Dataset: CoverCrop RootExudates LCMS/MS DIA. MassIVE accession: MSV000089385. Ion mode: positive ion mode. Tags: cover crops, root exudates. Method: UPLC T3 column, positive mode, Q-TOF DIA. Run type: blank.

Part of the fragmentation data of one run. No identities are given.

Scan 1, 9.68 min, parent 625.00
69.9946 Th, 8
84.9600 Th, 52
91.0555 Th, 10
95.0869 Th, 9
98.9614 Th, 25
98.9849 Th, 6
100.0765 Th, 27
100.9569 Th, 7
124.0865 Th, 14
124.9651 Th, 7
133.0867 Th, 10
149.0235 Th, 29
201.0465 Th, 42
217.0568 Th, 8
229.1418 Th, 10
255.1742 Th, 6
261.0453 Th, 11
279.0940 Th, 50
301.0762 Th, 18
301.1415 Th, 100
302.1449 Th, 17
319.2252 Th, 35
321.2380 Th, 14
333.2033 Th, 7
335.2195 Th, 6
337.2323 Th, 7
360.3622 Th, 7
432.2688 Th, 27
432.7703 Th, 10
454.2820 Th, 47
454.7846 Th, 23
455.2849 Th, 7
476.2951 Th, 27
476.7993 Th, 15
498.3104 Th, 7
537.3376 Th, 9

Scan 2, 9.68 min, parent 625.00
69.9946 Th, 6
84.9602 Th, 45
91.0552 Th, 9
98.9624 Th, 23
98.9852 Th, 7
100.0759 Th, 22
100.9577 Th, 8
124.0872 Th, 14
133.0880 Th, 7
149.0238 Th, 39
201.0469 Th, 47
217.0547 Th, 8
229.1404 Th, 7
261.0444 Th, 13
279.0940 Th, 47
280.0976 Th, 7
301.0768 Th, 18
301.1418 Th, 100
302.1454 Th, 12
319.2250 Th, 30
321.2405 Th, 14
333.2045 Th, 7
335.2198 Th, 6
337.2333 Th, 5
360.3663 Th, 7
432.2691 Th, 17
432.7700 Th, 6
454.2825 Th, 50
454.7831 Th, 23
455.2838 Th, 6
476.2969 Th, 34
476.7924 Th, 10
476.8105 Th, 6
498.3100 Th, 10
537.3401 Th, 10
569.3173 Th, 6

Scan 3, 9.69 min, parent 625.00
69.9941 Th, 7
84.9601 Th, 39
91.0550 Th, 7
95.0855 Th, 5
98.9621 Th, 18
98.9863 Th, 6
100.0760 Th, 20
100.9552 Th, 5
124.0875 Th, 14
133.0852 Th, 6
149.0240 Th, 35
201.0467 Th, 43
217.0533 Th, 8
229.1414 Th, 8
261.0449 Th, 13
279.0938 Th, 45
280.0958 Th, 6
301.0762 Th, 17
301.1414 Th, 100
302.1462 Th, 14
312.3636 Th, 7
319.2262 Th, 29
321.2401 Th, 12
335.2180 Th, 6
337.2343 Th, 5
432.2695 Th, 11
432.7698 Th, 5
454.2831 Th, 39
454.7857 Th, 16
476.2956 Th, 38
476.7982 Th, 20
477.3007 Th, 6
498.3092 Th, 17
498.8115 Th, 9
537.3427 Th, 7
569.3144 Th, 6

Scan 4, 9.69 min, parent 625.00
69.9929 Th, 6
84.9598 Th, 39
91.0539 Th, 6
95.0855 Th, 5
98.9620 Th, 22
98.9839 Th, 5
100.0762 Th, 20
100.9582 Th, 7
121.0293 Th, 6
124.0881 Th, 14
149.0239 Th, 32
201.0469 Th, 42
217.0537 Th, 7
229.1416 Th, 7
261.0457 Th, 13
279.0937 Th, 45
280.0967 Th, 6
285.1672 Th, 7
301.0764 Th, 14
301.1420 Th, 100
302.1454 Th, 15
312.3635 Th, 15
319.2242 Th, 26
321.2396 Th, 11
335.2183 Th, 5
432.2715 Th, 6
454.2825 Th, 34
454.7831 Th, 14
476.2963 Th, 48
476.7992 Th, 24
477.3002 Th, 6
498.3090 Th, 29
498.8112 Th, 12
520.3207 Th, 7
537.3431 Th, 7
569.3177 Th, 7

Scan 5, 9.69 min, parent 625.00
69.9936 Th, 8
84.9600 Th, 47
91.0559 Th, 7
95.0857 Th, 6
98.9619 Th, 26
98.9850 Th, 6
100.0764 Th, 23
100.9580 Th, 9
124.0872 Th, 12
133.0864 Th, 10
149.0242 Th, 40
193.0858 Th, 6
201.0469 Th, 51
217.0550 Th, 8
229.1434 Th, 10
261.0444 Th, 12
279.0937 Th, 54
280.0954 Th, 8
301.0765 Th, 19
301.1417 Th, 100
302.1448 Th, 14
312.3640 Th, 28
319.2256 Th, 29
321.2413 Th, 13
333.2074 Th, 7
337.2356 Th, 7
454.2829 Th, 28
454.7790 Th, 7
476.2943 Th, 56
476.7973 Th, 26
477.2976 Th, 8
498.3091 Th, 45
498.8111 Th, 24
520.3218 Th, 18
520.8223 Th, 7
581.3711 Th, 9

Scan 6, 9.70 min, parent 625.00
84.9597 Th, 50
91.0555 Th, 10
98.9624 Th, 28
98.9842 Th, 8
100.0760 Th, 29
100.9577 Th, 13
124.0865 Th, 16
133.0871 Th, 13
149.0234 Th, 33
201.0468 Th, 49
229.1418 Th, 13
261.0456 Th, 14
279.0937 Th, 59
301.0768 Th, 21
301.1413 Th, 100
302.1454 Th, 13
312.3630 Th, 55
313.3663 Th, 8
319.2253 Th, 37
321.2426 Th, 17
333.2030 Th, 8
337.2370 Th, 9
383.2064 Th, 8
454.2838 Th, 20
454.7852 Th, 8
476.2961 Th, 66
476.7974 Th, 35
477.2967 Th, 11
498.3082 Th, 69
498.8099 Th, 41
499.3159 Th, 12
520.3221 Th, 37
520.8264 Th, 17
521.3244 Th, 8
542.3343 Th, 9
613.3383 Th, 8

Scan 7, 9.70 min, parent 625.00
84.9601 Th, 70
95.0856 Th, 10
98.9618 Th, 33
100.0759 Th, 32
100.9569 Th, 10
124.0867 Th, 23
133.0850 Th, 13
149.0235 Th, 29
201.0464 Th, 79
229.1426 Th, 12
261.0441 Th, 10
279.0942 Th, 83
280.0987 Th, 12
281.0525 Th, 24
301.0774 Th, 29
301.1418 Th, 93
302.1451 Th, 10
312.3637 Th, 85
313.3657 Th, 13
319.2253 Th, 49
321.2390 Th, 20
335.2187 Th, 10
337.2360 Th, 10
383.2072 Th, 18
454.2836 Th, 17
476.2952 Th, 73
476.7967 Th, 25
498.3085 Th, 100
498.8109 Th, 46
499.3085 Th, 14
520.3211 Th, 59
520.8235 Th, 36
521.3246 Th, 13
542.3349 Th, 22
542.8397 Th, 10
581.3679 Th, 16

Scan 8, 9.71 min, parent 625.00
84.9598 Th, 70
91.0547 Th, 12
95.0869 Th, 12
98.9618 Th, 36
100.0759 Th, 35
100.9575 Th, 14
124.0879 Th, 26
133.0860 Th, 17
149.0246 Th, 21
177.1153 Th, 10
201.0463 Th, 73
229.1418 Th, 12
279.0942 Th, 76
280.0983 Th, 11
281.0529 Th, 44
301.0758 Th, 25
301.1427 Th, 51
302.1448 Th, 11
312.3630 Th, 78
313.3662 Th, 12
319.2247 Th, 40
321.2411 Th, 24
335.2180 Th, 10
383.2061 Th, 32
476.2962 Th, 46
476.7963 Th, 24
498.3093 Th, 100
498.8099 Th, 39
499.3090 Th, 14
520.3218 Th, 94
520.8228 Th, 42
521.3243 Th, 14
542.3364 Th, 34
542.8373 Th, 20
564.3475 Th, 11
581.3636 Th, 10

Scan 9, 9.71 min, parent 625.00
84.9603 Th, 63
91.0546 Th, 10
98.9625 Th, 33
100.0758 Th, 33
100.9570 Th, 13
124.0880 Th, 19
133.0860 Th, 15
201.0470 Th, 78
229.1423 Th, 11
265.0213 Th, 13
279.0941 Th, 82
280.0975 Th, 10
281.0524 Th, 76
282.0536 Th, 14
283.0520 Th, 10
301.0772 Th, 24
301.1414 Th, 26
312.3637 Th, 69
313.3668 Th, 14
319.2245 Th, 41
321.2409 Th, 19
383.2049 Th, 49
476.2958 Th, 27
476.7999 Th, 15
498.3089 Th, 80
498.8116 Th, 37
499.3135 Th, 15
520.3212 Th, 100
520.8239 Th, 50
521.3268 Th, 19
542.3361 Th, 65
542.8374 Th, 32
564.3499 Th, 28
564.8502 Th, 9
581.3696 Th, 10
613.3394 Th, 10

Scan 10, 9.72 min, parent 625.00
58.0293 Th, 17
58.0662 Th, 17
69.9941 Th, 25
79.0549 Th, 7
81.0695 Th, 9
84.9602 Th, 100
89.0592 Th, 9
91.0544 Th, 9
95.0848 Th, 9
98.9620 Th, 39
100.0758 Th, 39
100.9578 Th, 12
124.0854 Th, 11
124.9657 Th, 12
133.0855 Th, 8
201.0468 Th, 34
229.1432 Th, 9
265.0220 Th, 13
279.0953 Th, 46
281.0534 Th, 69
282.0536 Th, 14
301.0770 Th, 13
312.3645 Th, 38
319.2267 Th, 26
321.2479 Th, 7
383.2056 Th, 48
498.3096 Th, 37
498.8117 Th, 16
520.3241 Th, 62
520.8241 Th, 30
521.3288 Th, 12
542.3369 Th, 46
542.8395 Th, 28
543.3406 Th, 11
564.3490 Th, 19
564.8536 Th, 8

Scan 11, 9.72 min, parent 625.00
84.9607 Th, 36
98.9621 Th, 18
100.0758 Th, 19
100.9577 Th, 7
124.0873 Th, 12
133.0861 Th, 9
201.0473 Th, 42
229.1438 Th, 8
248.9885 Th, 7
265.0214 Th, 24
267.0016 Th, 7
279.0945 Th, 42
280.0991 Th, 6
281.0522 Th, 100
282.0540 Th, 23
283.0487 Th, 11
301.0765 Th, 12
312.3639 Th, 27
319.2251 Th, 25
321.2417 Th, 12
383.2056 Th, 74
384.2084 Th, 10
498.3081 Th, 23
498.8100 Th, 12
520.3232 Th, 56
520.8261 Th, 26
521.3259 Th, 10
527.3226 Th, 6
542.3355 Th, 56
542.8362 Th, 28
543.3408 Th, 11
564.3481 Th, 26
564.8502 Th, 16
565.3498 Th, 7
571.3485 Th, 8
586.3621 Th, 11

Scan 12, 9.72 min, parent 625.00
84.9598 Th, 33
98.9618 Th, 17
100.0765 Th, 18
100.9570 Th, 7
124.0871 Th, 10
133.0869 Th, 8
201.0469 Th, 32
229.1435 Th, 7
248.9888 Th, 8
265.0208 Th, 24
279.0945 Th, 34
280.0989 Th, 8
281.0521 Th, 100
282.0534 Th, 24
283.0507 Th, 12
301.0763 Th, 10
312.3635 Th, 20
319.2252 Th, 25
321.2419 Th, 10
383.2047 Th, 91
384.2103 Th, 15
498.3123 Th, 13
520.3224 Th, 44
520.8247 Th, 20
521.3237 Th, 6
527.3213 Th, 7
542.3356 Th, 49
542.8357 Th, 27
543.3375 Th, 10
564.3472 Th, 41
564.8488 Th, 21
565.3520 Th, 7
571.3460 Th, 7
586.3608 Th, 17
586.8619 Th, 10
608.3690 Th, 6

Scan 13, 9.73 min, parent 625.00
84.9603 Th, 28
98.9617 Th, 13
100.0761 Th, 14
100.9574 Th, 5
124.0872 Th, 9
133.0871 Th, 6
201.0475 Th, 35
248.9905 Th, 10
265.0207 Th, 22
267.0026 Th, 7
279.0950 Th, 34
281.0520 Th, 100
282.0527 Th, 22
283.0521 Th, 12
301.0771 Th, 12
312.3644 Th, 12
319.2248 Th, 18
321.2414 Th, 8
327.1417 Th, 6
383.2047 Th, 91
384.2083 Th, 13
498.3117 Th, 5
520.3209 Th, 21
520.8237 Th, 11
527.3207 Th, 7
542.3358 Th, 41
542.8375 Th, 20
543.3420 Th, 8
564.3476 Th, 35
564.8492 Th, 22
565.3521 Th, 7
586.3616 Th, 20
586.8636 Th, 12
587.3640 Th, 5
608.3742 Th, 9
608.8757 Th, 5

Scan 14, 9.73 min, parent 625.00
84.9602 Th, 24
98.9627 Th, 13
100.0759 Th, 16
100.9582 Th, 5
124.0875 Th, 8
133.0840 Th, 5
201.0471 Th, 28
248.9902 Th, 8
265.0205 Th, 21
267.0007 Th, 6
279.0942 Th, 30
280.0981 Th, 6
281.0520 Th, 91
282.0528 Th, 22
283.0508 Th, 12
301.0762 Th, 9
312.3637 Th, 10
319.2254 Th, 18
321.2400 Th, 9
327.1432 Th, 5
383.2048 Th, 100
384.2074 Th, 17
520.3235 Th, 14
520.8226 Th, 7
527.3197 Th, 6
542.3351 Th, 33
542.8381 Th, 18
543.3391 Th, 7
564.3491 Th, 47
564.8508 Th, 24
565.3544 Th, 8
586.3608 Th, 28
586.8633 Th, 17
587.3626 Th, 5
608.3763 Th, 12
608.8784 Th, 7

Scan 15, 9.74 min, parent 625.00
69.9942 Th, 4
84.9603 Th, 26
98.9618 Th, 13
100.0762 Th, 16
100.9576 Th, 5
124.0869 Th, 8
133.0864 Th, 6
201.0471 Th, 27
229.1427 Th, 5
248.9894 Th, 7
265.0208 Th, 18
266.9993 Th, 5
279.0941 Th, 30
281.0523 Th, 81
282.0536 Th, 18
283.0514 Th, 12
301.0753 Th, 10
312.3640 Th, 8
319.2249 Th, 18
321.2422 Th, 10
327.1430 Th, 6
383.2047 Th, 100
384.2099 Th, 16
520.3235 Th, 6
520.8242 Th, 5
527.3220 Th, 5
542.3365 Th, 24
542.8384 Th, 13
564.3492 Th, 43
564.8514 Th, 21
565.3534 Th, 9
586.3615 Th, 37
586.8622 Th, 20
587.3635 Th, 7
608.3743 Th, 18
608.8782 Th, 11

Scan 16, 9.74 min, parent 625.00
84.9597 Th, 28
91.0543 Th, 5
98.9613 Th, 12
100.0763 Th, 18
100.9571 Th, 5
124.0877 Th, 11
133.0869 Th, 8
201.0464 Th, 33
228.2348 Th, 6
229.1428 Th, 8
248.9900 Th, 6
265.0223 Th, 13
279.0938 Th, 37
281.0518 Th, 57
282.0532 Th, 13
283.0509 Th, 7
301.0768 Th, 10
312.3621 Th, 6
319.2256 Th, 20
321.2406 Th, 9
327.1423 Th, 7
335.2216 Th, 5
383.2047 Th, 100
384.2091 Th, 17
542.3331 Th, 12
542.3497 Th, 5
542.8381 Th, 10
564.3483 Th, 40
564.8502 Th, 19
565.3506 Th, 10
586.3601 Th, 45
586.8636 Th, 26
587.3643 Th, 9
608.3743 Th, 32
608.8760 Th, 18
609.3774 Th, 8

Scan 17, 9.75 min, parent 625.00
84.9604 Th, 37
91.0548 Th, 6
98.9620 Th, 20
100.0760 Th, 21
100.9576 Th, 7
124.0877 Th, 11
124.9649 Th, 6
133.0869 Th, 7
201.0473 Th, 39
228.2331 Th, 14
229.1422 Th, 7
265.0206 Th, 11
279.0941 Th, 45
280.0986 Th, 8
281.0527 Th, 59
282.0541 Th, 12
283.0507 Th, 7
301.0761 Th, 17
312.3632 Th, 7
319.2257 Th, 29
321.2404 Th, 12
327.1440 Th, 7
335.2201 Th, 7
383.2052 Th, 100
384.2080 Th, 16
542.3346 Th, 12
542.8353 Th, 6
564.3477 Th, 35
564.8499 Th, 21
565.3480 Th, 6
586.3621 Th, 47
586.8625 Th, 28
587.3601 Th, 10
608.3738 Th, 48
608.8760 Th, 27
609.3773 Th, 11

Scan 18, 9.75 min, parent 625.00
69.9935 Th, 7
84.9599 Th, 50
91.0545 Th, 9
98.9621 Th, 30
98.9858 Th, 7
100.0760 Th, 30
100.9572 Th, 10
124.0871 Th, 17
133.0871 Th, 14
201.0474 Th, 59
228.2328 Th, 25
229.1421 Th, 8
265.0216 Th, 9
279.0946 Th, 56
280.1013 Th, 8
281.0532 Th, 45
282.0525 Th, 8
301.0773 Th, 16
312.3643 Th, 8
319.2262 Th, 40
321.2405 Th, 19
333.2068 Th, 7
335.2213 Th, 7
337.2362 Th, 7
383.2046 Th, 100
384.2085 Th, 18
542.3339 Th, 12
564.3477 Th, 30
564.8521 Th, 18
565.3491 Th, 7
586.3616 Th, 59
586.8625 Th, 32
587.3679 Th, 16
608.3748 Th, 75
608.8743 Th, 41
609.3788 Th, 17

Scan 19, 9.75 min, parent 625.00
69.9941 Th, 17
84.9606 Th, 86
91.0544 Th, 15
95.0874 Th, 11
98.9613 Th, 40
98.9852 Th, 9
100.0762 Th, 52
100.9571 Th, 17
124.0878 Th, 28
124.9648 Th, 11
133.0880 Th, 17
137.0597 Th, 10
148.0885 Th, 10
201.0469 Th, 87
228.2333 Th, 54
229.1427 Th, 18
279.0948 Th, 100
280.0983 Th, 16
281.0531 Th, 35
301.0764 Th, 34
319.2251 Th, 61
320.2288 Th, 9
321.2419 Th, 29
333.2051 Th, 15
335.2216 Th, 13
337.2348 Th, 11
383.2045 Th, 97
384.2112 Th, 16
564.3477 Th, 27
564.8497 Th, 18
586.3600 Th, 76
586.8607 Th, 45
587.3635 Th, 12
608.3751 Th, 100
608.8765 Th, 64
609.3752 Th, 17

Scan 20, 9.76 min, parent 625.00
69.9937 Th, 14
84.9602 Th, 84
91.0545 Th, 17
95.0864 Th, 12
98.9619 Th, 42
100.0762 Th, 51
100.9547 Th, 10
100.9614 Th, 13
124.0869 Th, 35
124.9643 Th, 15
133.0853 Th, 15
148.0876 Th, 10
177.1123 Th, 11
201.0468 Th, 96
202.0540 Th, 11
228.2325 Th, 57
229.1407 Th, 14
279.0937 Th, 100
280.0998 Th, 12
281.0523 Th, 16
301.0775 Th, 32
312.3656 Th, 9
319.2245 Th, 61
321.2401 Th, 35
333.2049 Th, 13
335.2208 Th, 14
337.2383 Th, 19
371.1625 Th, 10
383.2050 Th, 56
564.3524 Th, 17
564.8517 Th, 13
586.3621 Th, 53
586.8650 Th, 31
608.3738 Th, 95
608.8756 Th, 56
609.3768 Th, 22

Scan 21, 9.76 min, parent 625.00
69.9941 Th, 14
84.9600 Th, 82
89.0615 Th, 9
91.0538 Th, 12
95.0873 Th, 9
98.9620 Th, 47
98.9847 Th, 9
100.0757 Th, 45
100.9552 Th, 9
100.9623 Th, 7
105.0701 Th, 7
124.0867 Th, 26
124.9674 Th, 7
133.0858 Th, 13
148.0869 Th, 8
201.0468 Th, 88
228.2331 Th, 48
229.1418 Th, 16
279.0944 Th, 100
280.0975 Th, 15
301.0752 Th, 25
312.3615 Th, 9
319.2257 Th, 59
320.2304 Th, 7
321.2403 Th, 28
333.2067 Th, 14
335.2211 Th, 17
337.2327 Th, 11
371.1646 Th, 7
383.2056 Th, 25
564.3519 Th, 9
586.3593 Th, 22
586.8610 Th, 14
608.3741 Th, 61
608.8781 Th, 33
609.3820 Th, 11

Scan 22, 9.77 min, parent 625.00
69.9949 Th, 11
81.0703 Th, 6
84.9601 Th, 69
91.0530 Th, 6
93.0709 Th, 8
95.0870 Th, 10
98.9623 Th, 41
98.9834 Th, 9
100.0760 Th, 42
100.9564 Th, 9
124.0871 Th, 22
124.9657 Th, 14
133.0880 Th, 15
177.1119 Th, 6
201.0465 Th, 81
202.0498 Th, 6
228.2328 Th, 32
229.1412 Th, 14
249.1831 Th, 7
279.0945 Th, 100
280.0980 Th, 12
301.0771 Th, 30
312.3644 Th, 8
319.2248 Th, 58
321.2404 Th, 28
333.2073 Th, 12
335.2181 Th, 9
337.2342 Th, 11
371.1665 Th, 7
383.2068 Th, 12
399.1808 Th, 6
586.3613 Th, 11
586.8656 Th, 6
608.3740 Th, 38
608.8771 Th, 19
609.3799 Th, 11

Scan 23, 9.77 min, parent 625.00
69.9933 Th, 15
81.0714 Th, 9
84.9598 Th, 81
91.0548 Th, 11
95.0868 Th, 13
98.9621 Th, 47
98.9825 Th, 8
100.0765 Th, 55
100.9574 Th, 16
107.0853 Th, 7
124.0878 Th, 34
124.9632 Th, 8
133.0872 Th, 14
177.1146 Th, 8
201.0474 Th, 98
202.0504 Th, 8
228.2343 Th, 26
229.1439 Th, 17
249.1833 Th, 8
277.2178 Th, 9
279.0945 Th, 100
280.0976 Th, 18
289.1576 Th, 7
301.0777 Th, 35
319.2252 Th, 66
320.2285 Th, 10
321.2415 Th, 26
333.2022 Th, 11
335.2211 Th, 9
337.2384 Th, 15
371.1642 Th, 9
383.2053 Th, 9
399.1794 Th, 13
591.3673 Th, 7
608.3766 Th, 23
608.8778 Th, 16

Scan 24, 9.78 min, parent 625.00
69.9935 Th, 14
81.0697 Th, 6
83.0605 Th, 6
84.9602 Th, 77
91.0540 Th, 13
95.0486 Th, 8
95.0851 Th, 8
98.9628 Th, 45
98.9849 Th, 7
99.9695 Th, 6
100.0762 Th, 46
100.9580 Th, 13
109.1026 Th, 7
110.0099 Th, 8
124.0876 Th, 24
124.0941 Th, 6
124.9651 Th, 13
133.0868 Th, 9
140.0696 Th, 6
201.0468 Th, 86
229.1415 Th, 19
249.1845 Th, 7
279.0949 Th, 100
280.0987 Th, 18
289.1546 Th, 6
301.0776 Th, 31
319.2259 Th, 60
321.2413 Th, 34
333.2025 Th, 9
335.2172 Th, 9
337.2358 Th, 15
371.1684 Th, 9
392.3102 Th, 6
399.1769 Th, 8
608.3757 Th, 12
608.8729 Th, 6

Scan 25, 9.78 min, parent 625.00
69.9925 Th, 9
81.0701 Th, 8
84.9601 Th, 80
91.0544 Th, 12
95.0873 Th, 13
98.9616 Th, 41
98.9844 Th, 12
100.0760 Th, 49
100.9576 Th, 15
107.0876 Th, 7
109.1011 Th, 9
124.0869 Th, 24
124.9647 Th, 13
133.0882 Th, 8
201.0462 Th, 83
202.0524 Th, 8
228.2316 Th, 8
229.1420 Th, 16
249.1836 Th, 7
279.0943 Th, 100
280.1002 Th, 13
289.1567 Th, 9
301.0767 Th, 35
319.2244 Th, 62
320.2292 Th, 10
321.2410 Th, 32
333.2071 Th, 14
335.2221 Th, 13
337.2302 Th, 7
353.2116 Th, 7
371.1645 Th, 11
392.3181 Th, 7
399.1781 Th, 12
471.9492 Th, 8
501.2961 Th, 7
608.3708 Th, 7

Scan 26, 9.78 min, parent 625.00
69.9939 Th, 10
77.0382 Th, 5
81.0707 Th, 5
84.9601 Th, 67
91.0550 Th, 13
93.0700 Th, 6
95.0855 Th, 11
98.9621 Th, 38
98.9837 Th, 6
100.0763 Th, 35
100.9571 Th, 13
107.0880 Th, 6
110.0089 Th, 6
124.0875 Th, 20
124.9662 Th, 10
133.0851 Th, 7
140.0700 Th, 5
148.0857 Th, 5
201.0464 Th, 100
202.0503 Th, 9
229.1434 Th, 12
249.1813 Th, 6
277.2134 Th, 6
279.0941 Th, 86
280.0981 Th, 15
289.1557 Th, 6
301.0746 Th, 27
319.2243 Th, 51
320.2284 Th, 7
321.2402 Th, 28
333.2055 Th, 7
335.2223 Th, 8
337.2384 Th, 11
353.2130 Th, 8
371.1679 Th, 8
399.1809 Th, 11

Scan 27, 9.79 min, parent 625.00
69.9938 Th, 11
77.0379 Th, 7
81.0689 Th, 7
84.9601 Th, 85
91.0551 Th, 15
93.0711 Th, 6
95.0495 Th, 6
95.0867 Th, 10
98.9621 Th, 45
98.9856 Th, 12
100.0764 Th, 50
100.9584 Th, 19
124.0866 Th, 22
124.0944 Th, 10
124.9646 Th, 11
133.0850 Th, 7
140.0694 Th, 6
148.0864 Th, 8
201.0475 Th, 95
202.0508 Th, 8
229.1416 Th, 19
249.1830 Th, 6
279.0945 Th, 100
280.0986 Th, 15
289.1558 Th, 6
301.0773 Th, 32
319.2259 Th, 68
320.2309 Th, 10
321.2425 Th, 36
333.2075 Th, 14
335.2220 Th, 16
337.2380 Th, 14
353.2072 Th, 8
371.1620 Th, 9
399.1801 Th, 12
591.3690 Th, 6

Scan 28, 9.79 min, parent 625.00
69.9939 Th, 14
84.9598 Th, 78
91.0515 Th, 7
91.0566 Th, 8
95.0858 Th, 10
98.9625 Th, 45
98.9839 Th, 10
99.9719 Th, 6
100.0760 Th, 49
100.9575 Th, 15
105.0711 Th, 6
110.0100 Th, 7
124.0869 Th, 23
124.0934 Th, 7
124.9650 Th, 12
137.0578 Th, 7
148.0879 Th, 9
193.0842 Th, 7
201.0474 Th, 98
229.1406 Th, 13
249.1849 Th, 8
279.0941 Th, 100
280.0995 Th, 19
301.0762 Th, 32
319.2255 Th, 52
321.2408 Th, 40
333.2043 Th, 9
335.2216 Th, 14
337.2310 Th, 9
349.2002 Th, 7
353.2116 Th, 12
371.1636 Th, 10
392.3171 Th, 6
399.1814 Th, 14
532.4391 Th, 9
591.3726 Th, 7

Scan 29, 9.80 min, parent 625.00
69.9947 Th, 15
70.9919 Th, 7
84.9602 Th, 91
91.0540 Th, 13
93.0698 Th, 7
95.0869 Th, 16
98.9613 Th, 46
100.0758 Th, 55
100.9575 Th, 22
109.1051 Th, 7
110.0094 Th, 7
124.0883 Th, 30
124.9654 Th, 15
125.0241 Th, 7
133.0877 Th, 8
137.0569 Th, 9
148.0879 Th, 11
193.0865 Th, 10
201.0467 Th, 96
202.0502 Th, 12
229.1428 Th, 17
279.0948 Th, 100
280.1045 Th, 13
289.1542 Th, 8
301.0763 Th, 34
319.2249 Th, 72
320.2273 Th, 11
321.2421 Th, 49
322.2471 Th, 7
333.2066 Th, 10
335.2183 Th, 11
337.2349 Th, 15
353.2058 Th, 9
371.1643 Th, 8
399.1823 Th, 13
411.0938 Th, 12

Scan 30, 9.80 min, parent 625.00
69.9942 Th, 16
77.0377 Th, 7
79.0532 Th, 6
84.9604 Th, 89
91.0543 Th, 12
93.0695 Th, 7
95.0864 Th, 12
98.9620 Th, 57
98.9842 Th, 8
100.0765 Th, 56
100.9583 Th, 21
121.1000 Th, 6
124.0880 Th, 31
124.9686 Th, 10
133.1007 Th, 7
148.0885 Th, 10
193.0874 Th, 8
201.0471 Th, 90
229.1423 Th, 20
249.1813 Th, 7
263.1672 Th, 7
279.0949 Th, 100
280.0974 Th, 10
301.0772 Th, 33
319.2254 Th, 76
320.2308 Th, 13
321.2424 Th, 47
322.2453 Th, 8
333.2077 Th, 12
335.2169 Th, 13
337.2351 Th, 9
353.2067 Th, 11
371.1663 Th, 8
399.1790 Th, 13
411.0974 Th, 24
412.1008 Th, 9
